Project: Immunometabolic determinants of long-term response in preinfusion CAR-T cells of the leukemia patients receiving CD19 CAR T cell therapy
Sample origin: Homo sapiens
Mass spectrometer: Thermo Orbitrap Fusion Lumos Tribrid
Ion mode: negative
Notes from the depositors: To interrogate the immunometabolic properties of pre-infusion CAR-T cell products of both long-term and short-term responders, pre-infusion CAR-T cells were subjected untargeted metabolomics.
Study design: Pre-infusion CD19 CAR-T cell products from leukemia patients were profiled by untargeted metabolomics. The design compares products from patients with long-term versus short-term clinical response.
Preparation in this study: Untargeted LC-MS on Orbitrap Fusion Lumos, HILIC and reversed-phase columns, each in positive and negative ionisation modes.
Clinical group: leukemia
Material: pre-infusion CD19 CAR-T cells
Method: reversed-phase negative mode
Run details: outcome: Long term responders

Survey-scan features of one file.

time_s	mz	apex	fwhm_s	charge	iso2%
146	202.103	5.6e4	4	-	-
149	114.934	1.5e5	12	-	-
150	116.983	5.2e4	3	-	-
151	129.936	1.0e5	4	-	-
151	205.935	4.6e4	31	-	-
152	118.927	1.0e5	9	-	-
152	239.903	9.5e4	31	-	-
152	236.929	8.1e4	30	-	-
152	202.474	7.2e4	6	-	-
152	125.873	2.4e5	7	-	-
152	174.956	1.6e5	35	-	-
152	307.856	1.4e5	31	-	-
152	420.841	1.3e5	29	1	-
152	342.825	6.6e4	30	-	-
152	201.687	5.3e4	4	-	-
152	252.916	5.0e4	28	-	-
152	285.909	4.8e4	30	-	-
153	352.854	3.0e5	30	1	-
155	127.015	1.2e5	40	1	-
155	129.019	8.0e4	57	-	-
155	202.049	6.1e4	5	-	-
155	375.844	4.4e4	30	-	-
159	131.035	7.6e4	2	-	-
159	202.476	7.5e4	6	-	-
160	257.935	4.5e4	10	-	-
161	189.032	1.5e5	9	-	-
161	255.938	1.3e5	10	-	-
161	176.980	1.1e5	9	-	-
161	202.051	6.4e4	5	-	-
162	202.090	3.2e5	6	-	-
162	285.880	2.6e5	6	1	10
162	202.093	2.6e5	6	-	-
162	202.061	2.0e5	8	-	-
162	462.024	1.6e5	6	1	-
162	331.984	1.5e5	6	-	-
162	202.099	1.5e5	2	-	-
162	291.892	1.5e5	7	-	-
162	210.940	1.3e5	8	-	-
162	615.005	1.0e5	5	1	-
162	353.967	7.2e4	7	-	-
162	202.055	7.1e4	5	-	-
162	309.042	6.2e4	7	-	-
162	249.903	6.2e4	7	-	-
162	412.935	5.7e4	7	-	-
162	202.043	5.0e4	9	-	-
162	228.977	4.9e4	7	-	-
162	243.914	4.8e4	7	-	-
162	415.967	4.5e4	6	-	-
162	440.041	3.2e5	5	1	4
162	239.944	2.7e5	6	-	-
162	203.966	2.6e5	7	-	-
162	318.997	2.2e5	6	1	27
162	287.060	2.0e5	6	1	-
162	294.012	1.5e5	5	-	-
162	202.096	1.3e5	3	-	-
162	260.962	1.2e5	7	1	-
162	471.979	1.1e5	5	1	39
162	808.313	9.5e4	6	-	-
162	241.941	8.5e4	6	-	-
162	301.011	7.6e4	5	-	-
162	271.933	7.4e4	7	-	-
162	241.003	7.1e4	7	-	-
162	593.023	6.9e4	5	1	-
162	516.976	6.8e4	5	-	-
162	281.043	6.6e4	6	-	-
162	206.021	6.5e4	7	-	-
162	396.941	6.0e4	6	1	40
162	201.999	5.6e4	4	-	-
162	279.891	5.1e4	6	-	-
162	178.293	4.8e4	5	-	-
162	333.982	4.4e4	6	-	-
162	403.095	4.4e4	4	-	-
163	421.068	4.4e4	4	-	-
164	295.001	9.8e4	5	-	-
164	264.072	6.3e4	5	-	-
165	119.032	1.1e5	5	-	-
165	237.972	7.4e4	9	-	-
165	363.995	6.0e4	7	-	-
166	382.895	5.9e4	5	1	-
166	211.014	5.4e4	6	-	-
166	257.819	4.4e4	6	-	-
167	117.019	2.0e5	5	-	-
167	118.927	6.2e4	9	-	-
168	114.934	1.0e5	13	-	-
169	111.020	8.4e4	13	-	-
170	243.062	1.4e5	5	-	-
171	115.921	1.3e5	6	-	-
172	159.860	7.4e4	26	-	-
172	118.927	6.9e4	6	-	-
172	261.851	1.2e5	27	-	-
172	202.099	7.1e4	2	-	-
173	202.058	1.0e5	5	-	-
173	420.841	9.4e4	26	-	-
173	111.020	8.9e4	5	-	-
174	115.921	1.4e5	21	-	-
176	129.937	8.2e4	11	1	-
176	146.924	5.0e4	65	-	-
177	217.866	2.7e5	26	-	-
177	144.924	1.3e5	68	-	-
177	126.905	1.2e5	20	-	-
